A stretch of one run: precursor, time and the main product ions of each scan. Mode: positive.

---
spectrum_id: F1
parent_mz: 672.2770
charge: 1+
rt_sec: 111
peakList:
  127.1632: 1
  181.2279: 1
  213.0872: 2
  229.1192: 1
  237.0326: 1
  271.0619: 1
  342.1302: 2
  344.1629: 1
  355.1436: 2
  372.1445: 1
  421.1556: 1
  424.1534: 2
  439.1656: 1
  449.2246: 1
  454.1504: 2
  456.1699: 2
  459.2080: 3
  472.1616: 5
  521.1689: 2
  524.2531: 2
  540.1420: 1
  545.9282: 1
  554.1678: 6
  554.2507: 5
  572.1810: 1
  572.2618: 21
  573.2635: 4
  606.2568: 2
  610.2818: 1
  624.2675: 1
  625.3136: 2
  626.3177: 35
  627.3204: 15
  654.2692: 6
  655.2540: 3
  672.2785: 100

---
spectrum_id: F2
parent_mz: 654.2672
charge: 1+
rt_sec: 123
peakList:
  255.0428: 7
  355.1192: 8
  356.1226: 9
  381.1667: 6
  423.1407: 9
  425.1561: 8
  438.1254: 6
  438.1544: 7
  440.1671: 7
  455.1548: 11
  471.1780: 8
  472.1820: 17
  521.2007: 9
  537.2246: 20
  538.2276: 100
  539.2307: 39
  554.2518: 7
  555.1694: 21
  555.2543: 32
  556.1728: 14
  556.2571: 13
  592.2384: 26
  593.2388: 15
  607.2618: 13
  608.2675: 8
  609.2664: 14
  611.2817: 8
  619.2494: 11
  620.2327: 28
  621.2346: 16
  625.2718: 9
  625.3159: 7
  637.2601: 60
  638.2607: 36
  639.2474: 10
  654.2689: 9

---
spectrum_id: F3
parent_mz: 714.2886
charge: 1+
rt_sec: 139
peakList:
  148.0195: 2
  196.2433: 3
  206.9190: 3
  215.0481: 5
  217.0634: 3
  298.0850: 6
  299.0682: 3
  316.1154: 2
  326.1951: 3
  340.1313: 3
  355.1201: 4
  364.1326: 4
  368.1640: 5
  379.1436: 5
  381.1577: 3
  397.1535: 11
  414.1563: 8
  420.4963: 3
  422.1366: 4
  438.1594: 3
  463.1624: 6
  465.1799: 4
  472.1630: 13
  496.1619: 3
  548.2532: 3
  554.1685: 18
  555.1707: 3
  566.2646: 13
  570.9412: 3
  596.2617: 13
  601.3757: 3
  614.2729: 65
  615.2762: 12
  645.2741: 6
  696.2783: 15
  714.2886: 100

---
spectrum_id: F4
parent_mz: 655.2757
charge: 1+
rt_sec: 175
peakList:
  165.1022: 10
  227.0480: 11
  231.0792: 10
  237.0323: 18
  239.0477: 25
  252.0433: 10
  255.0429: 20
  257.0586: 28
  293.0575: 18
  294.0902: 10
  295.0741: 43
  309.0538: 21
  311.0694: 20
  312.1009: 15
  321.0537: 11
  323.0688: 10
  325.0480: 9
  327.0641: 10
  336.1007: 18
  337.1327: 11
  338.0803: 26
  338.1165: 14
  339.0636: 12
  356.0906: 21
  378.1479: 16
  392.1265: 10
  404.1263: 20
  419.1375: 25
  421.1534: 12
  422.1375: 18
  437.1488: 17
  438.1559: 11
  537.2236: 14
  538.2275: 10
  607.2671: 10
  655.2704: 100

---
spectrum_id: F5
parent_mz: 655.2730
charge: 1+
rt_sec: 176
peakList:
  173.0371: 9
  229.0636: 9
  231.0793: 9
  237.0325: 15
  239.0478: 20
  255.0426: 16
  257.0588: 32
  270.0534: 9
  293.0582: 16
  294.0902: 11
  295.0746: 34
  309.0536: 19
  310.0852: 9
  311.0692: 18
  312.1007: 15
  313.0848: 9
  320.1057: 11
  327.0645: 12
  336.0645: 10
  336.1003: 12
  338.0803: 19
  338.1160: 17
  339.0643: 11
  356.0909: 22
  378.1477: 16
  391.1426: 9
  404.1259: 13
  419.1378: 22
  421.1526: 14
  422.1371: 13
  426.1696: 11
  437.1485: 16
  439.1642: 8
  537.2258: 19
  538.2282: 11
  655.2702: 100

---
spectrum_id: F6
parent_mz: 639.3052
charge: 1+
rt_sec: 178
peakList:
  106.8737: 1
  182.8195: 1
  239.0706: 10
  256.0972: 1
  257.0808: 7
  259.0968: 1
  267.1024: 1
  280.0970: 3
  282.1122: 1
  295.0966: 3
  304.7460: 1
  305.9814: 1
  322.1447: 1
  339.0872: 1
  339.1711: 3
  366.1342: 4
  377.1845: 1
  385.0586: 1
  408.1825: 1
  409.2132: 3
  410.1964: 3
  421.1759: 7
  423.1931: 2
  439.1873: 10
  440.1920: 2
  495.2125: 3
  523.2125: 2
  539.2937: 3
  540.3008: 1
  564.2706: 1
  566.2505: 2
  569.3627: 1
  592.3018: 10
  593.3058: 2
  609.3035: 2
  639.3098: 100

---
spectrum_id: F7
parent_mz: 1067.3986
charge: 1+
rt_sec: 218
peakList:
  155.8933: 5
  186.1124: 5
  224.1590: 4
  475.1532: 38
  509.1414: 11
  522.1927: 6
  554.2170: 15
  619.0076: 5
  775.6635: 5
  974.3535: 8
  992.3662: 7
  1006.3833: 100
  1007.3814: 18
  1007.4747: 5
  1023.4105: 7
  1067.3966: 23

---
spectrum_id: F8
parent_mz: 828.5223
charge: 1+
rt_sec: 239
peakList:
  101.0949: 4
  114.1027: 7
  115.1106: 2
  157.1576: 2
  181.1338: 3
  186.1602: 2
  212.1759: 100
  213.1795: 4
  284.2337: 5
  394.3069: 14
  422.3367: 4
  794.5147: 3
  796.4922: 5
  810.5114: 5
  828.5209: 42

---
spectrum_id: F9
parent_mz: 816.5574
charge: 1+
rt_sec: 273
peakList:
  144.0035: 1
  198.1857: 2
  224.8944: 1
  237.1965: 4
  255.2070: 1
  268.2383: 7
  359.3057: 1
  386.9133: 1
  390.3486: 4
  493.0425: 1
  625.5145: 1
  656.4833: 6
  657.4934: 1
  678.5049: 2
  696.5158: 10
  697.5188: 2
  714.5270: 15
  714.5836: 1
  715.5309: 4
  718.5354: 2
  736.5474: 8
  737.5519: 3
  754.5571: 2
  771.0662: 1
  798.5479: 10
  799.5519: 3
  816.5585: 100

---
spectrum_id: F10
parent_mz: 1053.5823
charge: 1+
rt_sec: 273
peakList:
  187.1079: 25
  201.1234: 30
  213.1600: 24
  215.1393: 24
  240.0980: 22
  258.1086: 44
  266.1500: 21
  270.1452: 29
  282.1815: 52
  284.1606: 44
  300.1920: 60
  353.1823: 23
  355.2342: 16
  371.1930: 100
  383.2293: 81
  389.2033: 42
  395.2657: 41
  401.2396: 31
  413.2762: 29
  425.2399: 24
  452.2510: 45
  453.2324: 18
  460.2770: 16
  470.2615: 59
  478.3025: 18
  488.2719: 37
  496.3134: 22
  514.3248: 18
  565.3351: 41
  566.3167: 22
  583.3453: 30
  601.3567: 18
  665.3868: 21
  666.3839: 20
  684.3937: 25
  778.4714: 20

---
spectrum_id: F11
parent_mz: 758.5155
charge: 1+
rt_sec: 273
peakList:
  198.1852: 3
  237.1965: 3
  268.2384: 4
  390.3486: 3
  656.4849: 8
  678.5059: 6
  696.5164: 28
  697.5202: 9
  714.5269: 100
  715.5300: 29

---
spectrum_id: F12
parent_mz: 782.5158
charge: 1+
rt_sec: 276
peakList:
  198.1855: 2
  237.1968: 2
  254.2231: 5
  255.2074: 1
  268.2383: 5
  291.2448: 1
  303.1233: 1
  321.1342: 1
  359.3070: 1
  376.3322: 5
  390.3487: 4
  391.3511: 1
  406.3441: 1
  694.4525: 1
  746.4913: 1
  764.5063: 13
  764.5754: 1
  765.5089: 3
  782.5167: 100

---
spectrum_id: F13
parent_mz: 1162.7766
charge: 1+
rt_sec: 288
peakList:
  117.0870: 2
  193.9174: 2
  255.2069: 2
  268.2379: 2
  367.1587: 2
  421.2495: 2
  454.3281: 2
  538.4901: 2
  656.4829: 2
  730.5223: 6
  969.9442: 2
  1100.7941: 16
  1106.9713: 2
  1118.7299: 3
  1144.7515: 13
  1145.7557: 5
  1162.7828: 100

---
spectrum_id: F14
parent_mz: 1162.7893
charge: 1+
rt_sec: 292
peakList:
  164.1636: 1
  198.1859: 1
  232.1463: 1
  235.2824: 1
  268.2391: 3
  285.0478: 1
  309.2516: 1
  316.3853: 1
  367.4361: 1
  390.3487: 2
  390.4226: 1
  428.7414: 1
  567.0779: 1
  656.4866: 2
  657.4879: 1
  686.3510: 1
  694.5005: 1
  712.5141: 4
  730.5228: 3
  863.3882: 1
  1082.7886: 3
  1088.7544: 1
  1100.7935: 19
  1101.7959: 6
  1126.7361: 2
  1144.7609: 13
  1145.7700: 4
  1162.7826: 100

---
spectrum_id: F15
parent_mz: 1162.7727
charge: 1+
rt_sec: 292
peakList:
  147.9847: 1
  153.0988: 1
  158.1288: 2
  187.9991: 1
  198.1602: 1
  225.8976: 1
  236.9966: 1
  250.7804: 1
  268.2390: 3
  359.0197: 1
  390.3490: 2
  492.8277: 1
  496.6955: 1
  638.5111: 1
  656.4849: 2
  712.5132: 3
  730.5246: 3
  826.3450: 1
  858.0526: 1
  908.7551: 1
  1082.7806: 2
  1100.7932: 10
  1101.7950: 4
  1126.7395: 2
  1144.7518: 16
  1145.7582: 5
  1162.7717: 100

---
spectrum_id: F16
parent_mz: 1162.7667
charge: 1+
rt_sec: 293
peakList:
  132.9322: 1
  153.9335: 1
  158.1288: 3
  168.9390: 1
  192.8171: 1
  359.3102: 1
  390.7164: 1
  418.8834: 1
  508.4278: 1
  601.3262: 1
  656.7750: 1
  678.0395: 1
  686.6868: 1
  730.5190: 2
  806.6887: 2
  887.6921: 1
  956.6505: 2
  1082.7767: 2
  1100.7916: 9
  1101.8027: 1
  1126.7354: 5
  1144.7478: 20
  1145.7480: 4
  1162.7628: 100

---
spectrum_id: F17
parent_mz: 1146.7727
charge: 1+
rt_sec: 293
peakList:
  103.1168: 2
  193.9044: 2
  198.1607: 6
  210.0304: 2
  345.7282: 2
  376.0529: 2
  609.2097: 2
  656.4851: 4
  714.5295: 3
  729.7939: 2
  979.9935: 2
  1084.7992: 21
  1085.7943: 3
  1102.7725: 5
  1110.7726: 3
  1128.7546: 21
  1129.7649: 8
  1146.7841: 100

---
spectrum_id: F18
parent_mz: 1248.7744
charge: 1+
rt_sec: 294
peakList:
  159.2032: 2
  181.1747: 2
  198.1602: 17
  212.1762: 7
  245.9813: 2
  268.2389: 11
  280.1416: 2
  311.1456: 2
  318.6877: 3
  390.3484: 11
  698.5002: 4
  708.1148: 3
  733.2800: 3
  754.5195: 4
  772.5358: 6
  798.5120: 10
  1124.7977: 3
  1142.8047: 15
  1143.7778: 4
  1144.7688: 8
  1168.7646: 7
  1186.7747: 26
  1187.7732: 5
  1203.7908: 14
  1204.7847: 67
  1205.7943: 15
  1212.7478: 11
  1230.7570: 19
  1231.7589: 7
  1248.7784: 100

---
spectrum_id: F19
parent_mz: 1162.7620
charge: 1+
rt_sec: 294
peakList:
  110.0785: 2
  136.8448: 2
  148.1099: 2
  168.9540: 2
  181.8799: 2
  198.1599: 3
  381.4431: 2
  390.7514: 2
  421.9723: 2
  669.5861: 2
  1059.7040: 2
  1100.1038: 2
  1100.7872: 8
  1100.8976: 2
  1126.7350: 4
  1127.7319: 2
  1143.7632: 4
  1144.7505: 20
  1145.7601: 4
  1162.7653: 100

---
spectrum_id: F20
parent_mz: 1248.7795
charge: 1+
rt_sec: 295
peakList:
  133.8628: 2
  158.1293: 3
  198.1605: 5
  198.1857: 2
  212.1761: 3
  237.1961: 2
  268.2387: 10
  390.3477: 8
  698.4993: 4
  736.5123: 3
  742.4866: 2
  754.5212: 5
  772.5328: 4
  781.5051: 2
  798.5108: 7
  816.5231: 5
  993.1201: 2
  1106.7799: 2
  1124.7963: 5
  1142.8031: 15
  1143.8112: 3
  1144.7682: 5
  1145.7736: 2
  1168.7562: 10
  1169.7644: 4
  1185.7736: 2
  1186.7786: 28
  1187.7871: 8
  1203.7863: 5
  1204.7841: 60
  1205.7837: 18
  1212.7480: 10
  1213.7603: 3
  1230.7543: 22
  1231.7628: 9
  1248.7809: 100

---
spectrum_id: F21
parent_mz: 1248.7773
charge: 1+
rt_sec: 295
peakList:
  133.8585: 2
  133.8631: 2
  133.8672: 2
  158.1292: 6
  198.1601: 6
  212.1763: 2
  268.2389: 8
  390.3485: 6
  698.4948: 3
  736.5096: 2
  742.4893: 2
  754.5234: 4
  772.5344: 5
  798.5137: 6
  799.5144: 2
  816.5190: 2
  1082.7802: 2
  1124.7944: 4
  1126.7441: 2
  1142.8032: 13
  1143.8062: 3
  1144.7603: 4
  1150.7490: 3
  1162.7795: 2
  1168.7657: 10
  1169.7511: 5
  1186.7721: 32
  1187.7697: 8
  1203.7842: 4
  1204.7767: 69
  1205.7817: 20
  1212.7461: 10
  1213.7476: 6
  1230.7520: 30
  1231.7587: 11
  1248.7721: 100

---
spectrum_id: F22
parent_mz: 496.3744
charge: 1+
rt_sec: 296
peakList:
  101.0598: 3
  107.0856: 2
  109.0649: 2
  109.1016: 2
  111.0442: 2
  111.0805: 4
  113.0597: 5
  115.0754: 4
  119.0857: 2
  121.1012: 3
  123.0805: 5
  131.0704: 2
  137.0961: 2
  141.0912: 2
  144.0288: 1
  169.0859: 2
  198.1853: 6
  237.1961: 9
  267.1210: 2
  268.2386: 9
  319.0660: 2
  320.0742: 74
  321.0772: 12
  344.0730: 3
  390.3224: 2
  390.3481: 44
  390.3742: 2
  391.3511: 7
  404.1596: 2
  408.3125: 2
  416.3636: 5
  417.3653: 2
  464.1825: 4
  478.3642: 12
  496.3749: 100

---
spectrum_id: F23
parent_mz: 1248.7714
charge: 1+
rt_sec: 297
peakList:
  101.0951: 2
  133.9628: 2
  154.1406: 2
  158.1291: 2
  193.9260: 2
  198.0453: 2
  198.1603: 6
  212.1759: 3
  268.2388: 8
  325.2655: 2
  390.3490: 3
  662.4696: 2
  736.5123: 3
  772.5304: 3
  780.5011: 3
  798.5147: 2
  1142.8009: 13
  1143.8065: 3
  1144.7572: 7
  1150.7367: 4
  1168.7595: 10
  1169.7520: 3
  1185.7780: 7
  1186.7697: 38
  1187.7717: 8
  1203.7919: 19
  1204.7814: 69
  1205.7800: 16
  1212.7422: 14
  1213.7488: 3
  1229.7656: 6
  1230.7523: 31
  1231.7549: 8
  1248.7716: 100

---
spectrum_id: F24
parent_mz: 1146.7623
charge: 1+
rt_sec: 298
peakList:
  122.8835: 1
  130.0980: 1
  137.1324: 1
  193.8943: 1
  198.1603: 3
  301.1311: 1
  361.6577: 1
  504.9617: 1
  564.3593: 1
  607.2770: 2
  748.5986: 1
  1082.7147: 2
  1084.7925: 2
  1092.7343: 2
  1110.7479: 6
  1128.7529: 26
  1129.7545: 8
  1146.7626: 100

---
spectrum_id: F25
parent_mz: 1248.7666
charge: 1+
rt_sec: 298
peakList:
  102.9183: 2
  117.1292: 2
  138.9219: 2
  158.1292: 4
  184.9967: 2
  198.1603: 10
  212.1759: 7
  222.9614: 3
  224.9185: 2
  237.1961: 3
  250.1670: 2
  268.2385: 3
  468.9195: 2
  469.7633: 2
  560.4642: 2
  654.2678: 2
  952.6755: 3
  1113.0104: 3
  1124.7935: 3
  1142.8019: 5
  1143.8114: 3
  1144.7648: 5
  1149.9133: 3
  1167.7555: 3
  1168.7576: 12
  1185.7721: 9
  1186.7686: 29
  1187.7657: 8
  1203.7872: 27
  1204.7764: 71
  1205.7808: 15
  1212.7351: 14
  1229.7618: 7
  1230.7496: 23
  1231.7646: 4
  1248.7686: 100

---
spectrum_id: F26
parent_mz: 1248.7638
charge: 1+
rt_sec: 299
peakList:
  158.1291: 9
  198.1605: 11
  212.1764: 6
  271.9921: 3
  294.8639: 3
  311.7218: 3
  326.1824: 3
  510.7368: 3
  607.2759: 3
  1142.7980: 8
  1144.7495: 9
  1168.7485: 14
  1185.7716: 7
  1186.7606: 34
  1187.7578: 7
  1203.7838: 25
  1204.7708: 75
  1205.7699: 16
  1212.7389: 15
  1229.7618: 6
  1230.7489: 35
  1231.7585: 8
  1248.7642: 100

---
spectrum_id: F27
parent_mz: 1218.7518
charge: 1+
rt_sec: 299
peakList:
  180.8047: 5
  218.8613: 4
  219.1161: 4
  220.0500: 4
  285.1241: 5
  303.1339: 5
  465.2381: 6
  494.2278: 7
  694.0995: 5
  717.9321: 6
  778.3671: 5
  1120.7224: 7
  1138.7296: 8
  1155.7700: 7
  1156.7483: 31
  1157.7499: 7
  1161.7146: 6
  1173.7782: 21
  1174.7596: 62
  1175.7526: 17
  1181.7338: 5
  1182.7224: 18
  1200.7368: 29
  1201.7340: 11
  1218.7474: 100

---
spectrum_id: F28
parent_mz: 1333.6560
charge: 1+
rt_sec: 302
peakList:
  136.0758: 54
  187.1078: 19
  195.0807: 12
  213.0913: 24
  223.1079: 21
  231.1705: 51
  235.1442: 35
  240.0980: 27
  251.1029: 41
  258.1087: 42
  263.1392: 48
  296.1283: 37
  332.1606: 28
  350.1714: 50
  355.1657: 24
  365.1500: 75
  376.1504: 13
  383.1606: 61
  393.1772: 33
  394.2341: 20
  403.1614: 21
  411.1878: 19
  421.1722: 100
  436.2233: 20
  439.1825: 26
  463.2562: 12
  464.2186: 75
  475.2191: 19
  481.2658: 12
  482.2290: 34
  502.2299: 31
  510.2562: 22
  520.2404: 43
  538.2511: 38
  629.2974: 23
  647.3083: 69

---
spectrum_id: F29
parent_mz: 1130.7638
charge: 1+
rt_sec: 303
peakList:
  149.1602: 1
  167.8261: 2
  181.8198: 2
  246.1180: 2
  445.5308: 2
  747.6136: 2
  845.1262: 2
  1063.0052: 2
  1076.7393: 3
  1094.7488: 10
  1111.7485: 3
  1112.7524: 31
  1113.7600: 9
  1130.7639: 100

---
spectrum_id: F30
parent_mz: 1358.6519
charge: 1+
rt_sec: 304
peakList:
  122.0601: 100
  171.0806: 11
  205.0973: 12
  209.0921: 14
  213.0913: 14
  231.1706: 24
  237.0872: 18
  258.1090: 13
  269.1499: 13
  296.1284: 24
  301.1184: 9
  317.1863: 30
  318.1454: 13
  319.1294: 15
  336.1558: 29
  345.1812: 18
  355.1653: 15
  363.1919: 56
  365.1500: 51
  379.1612: 13
  380.2184: 9
  383.1605: 42
  407.1566: 31
  425.1663: 12
  436.2234: 18
  461.2030: 11
  464.2186: 57
  467.2510: 10
  482.2295: 26
  488.2146: 20
  489.1959: 11
  496.2410: 16
  506.2250: 23
  524.2355: 26
  668.3093: 12
  686.3186: 22

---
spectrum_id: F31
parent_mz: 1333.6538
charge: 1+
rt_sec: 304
peakList:
  122.0603: 20
  136.0758: 38
  159.1129: 13
  171.0808: 16
  187.1079: 24
  195.0804: 14
  213.0913: 26
  223.1079: 19
  231.1706: 52
  235.1445: 33
  240.0982: 27
  251.1030: 46
  258.1088: 39
  263.1392: 44
  278.1179: 14
  296.1282: 46
  314.1382: 16
  332.1610: 23
  350.1712: 46
  355.1659: 31
  365.1498: 81
  383.1605: 60
  393.1773: 24
  394.2346: 19
  421.1721: 100
  436.2232: 15
  439.1821: 26
  464.2187: 65
  475.2193: 14
  482.2290: 41
  502.2300: 36
  510.2562: 26
  520.2402: 39
  538.2515: 40
  629.2974: 22
  647.3082: 66

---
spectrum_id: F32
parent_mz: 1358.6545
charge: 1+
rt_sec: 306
peakList:
  122.0601: 100
  171.0803: 14
  195.0807: 10
  213.0912: 13
  231.1705: 27
  237.0868: 21
  258.1089: 22
  269.1501: 16
  296.1283: 24
  317.1865: 31
  318.1448: 12
  319.1292: 15
  336.1558: 32
  345.1811: 15
  355.1649: 17
  363.1920: 59
  365.1502: 51
  379.1619: 12
  383.1605: 46
  407.1562: 44
  425.1672: 13
  436.2231: 15
  449.2393: 11
  461.2036: 11
  464.2186: 47
  482.2289: 31
  488.2143: 20
  489.1975: 13
  496.2409: 19
  506.2254: 28
  524.2355: 30
  589.2298: 18
  619.2395: 27
  649.2543: 23
  655.3295: 10
  686.3191: 27

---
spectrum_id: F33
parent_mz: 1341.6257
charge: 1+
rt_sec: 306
peakList:
  564.2275: 11
  603.2638: 2
  633.2791: 6
  659.2998: 3
  677.3123: 100
  678.3146: 14
  687.3002: 16
  688.3029: 2
  1341.6210: 9

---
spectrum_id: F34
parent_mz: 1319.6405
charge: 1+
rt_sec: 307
peakList:
  122.0601: 100
  159.1130: 10
  171.0816: 14
  187.1078: 14
  195.0807: 12
  209.0921: 16
  213.0912: 16
  231.1705: 26
  237.0872: 19
  258.1087: 14
  268.1332: 12
  269.1497: 12
  296.1283: 31
  317.1862: 34
  318.1450: 12
  319.1291: 14
  336.1555: 33
  345.1811: 21
  355.1656: 20
  363.1917: 52
  365.1499: 47
  379.1614: 11
  383.1604: 45
  397.1725: 10
  407.1565: 32
  425.1665: 13
  436.2235: 13
  461.2031: 10
  464.2184: 45
  482.2290: 20
  488.2144: 19
  496.2413: 13
  506.2248: 24
  524.2354: 26
  629.2977: 15
  647.3081: 36

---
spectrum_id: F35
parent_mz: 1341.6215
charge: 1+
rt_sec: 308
peakList:
  564.2299: 8
  603.2612: 2
  633.2812: 3
  659.2994: 3
  677.3127: 100
  678.3158: 12
  687.3001: 15
  1341.6157: 6

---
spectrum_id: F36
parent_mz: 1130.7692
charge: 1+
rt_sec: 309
peakList:
  128.8299: 1
  156.1949: 1
  156.9284: 1
  170.0791: 1
  336.9725: 1
  423.3018: 1
  426.6946: 1
  517.6525: 1
  688.6428: 1
  714.6681: 1
  729.7881: 1
  898.5735: 1
  1076.7311: 3
  1093.7379: 3
  1094.7435: 14
  1095.7513: 2
  1111.7494: 7
  1112.7546: 35
  1113.7565: 9
  1130.7645: 100

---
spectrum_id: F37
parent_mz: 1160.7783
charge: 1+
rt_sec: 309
peakList:
  128.9703: 3
  128.9757: 4
  129.0824: 2
  129.0867: 2
  136.8717: 1
  138.0550: 1
  212.1759: 2
  357.2908: 1
  424.8438: 1
  426.4104: 1
  725.7763: 1
  730.6773: 1
  861.9843: 2
  868.4341: 1
  1142.7684: 11
  1143.7654: 5
  1160.7783: 100

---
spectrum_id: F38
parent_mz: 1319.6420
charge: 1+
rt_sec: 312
peakList:
  122.0602: 100
  159.1131: 11
  171.0809: 65
  187.1080: 11
  195.0806: 12
  209.0925: 13
  213.0912: 74
  231.1709: 22
  237.0872: 17
  258.1083: 15
  268.1335: 13
  296.1284: 34
  301.1185: 12
  314.1388: 15
  317.1866: 28
  318.1451: 12
  319.1291: 11
  336.1561: 28
  345.1810: 33
  355.1652: 22
  363.1917: 53
  365.1501: 39
  379.1611: 13
  383.1608: 45
  407.1564: 40
  425.1669: 12
  436.2234: 15
  464.2181: 44
  482.2293: 19
  488.2154: 17
  489.2002: 10
  496.2406: 12
  506.2247: 26
  524.2355: 23
  629.2972: 12
  647.3085: 67

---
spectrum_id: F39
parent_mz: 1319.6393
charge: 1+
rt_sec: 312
peakList:
  122.0601: 100
  159.1129: 9
  171.0809: 74
  187.1078: 12
  209.0918: 13
  213.0912: 65
  231.1705: 22
  237.0872: 20
  258.1084: 15
  268.1335: 10
  269.1500: 11
  296.1285: 43
  317.1861: 39
  318.1450: 10
  319.1288: 15
  336.1559: 33
  345.1809: 20
  355.1660: 17
  363.1920: 49
  365.1502: 37
  379.1617: 10
  383.1606: 42
  407.1562: 39
  425.1681: 14
  436.2237: 12
  449.2396: 10
  464.2184: 41
  482.2295: 18
  488.2139: 22
  489.1979: 10
  496.2416: 15
  506.2250: 25
  524.2357: 34
  629.2966: 10
  647.3083: 61
  658.3122: 9

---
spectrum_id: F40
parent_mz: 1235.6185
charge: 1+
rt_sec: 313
peakList:
  136.0758: 25
  231.1705: 27
  235.1441: 16
  240.0980: 16
  251.1026: 20
  258.1087: 21
  263.1393: 26
  275.1390: 11
  285.1235: 42
  303.1342: 37
  332.1606: 18
  350.1714: 25
  356.1972: 9
  384.1921: 53
  393.1768: 17
  394.2342: 10
  402.2029: 36
  421.1722: 52
  439.1824: 12
  475.2187: 10
  502.2300: 16
  510.2561: 10
  520.2406: 20
  538.2513: 19
  567.2820: 52
  1130.7594: 10
  1154.7589: 22
  1155.7604: 12
  1172.7692: 55
  1173.7701: 24
  1190.7794: 100
  1191.7833: 51
  1198.7476: 20
  1199.7542: 10
  1216.7588: 49
  1217.7617: 27

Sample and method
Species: Streptomyces sp.
Acquired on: Q Exactive
Material: culture extract
Time: 14 days
Extract: methanol
Method: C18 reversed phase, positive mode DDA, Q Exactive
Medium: ISP-2 agar
Project: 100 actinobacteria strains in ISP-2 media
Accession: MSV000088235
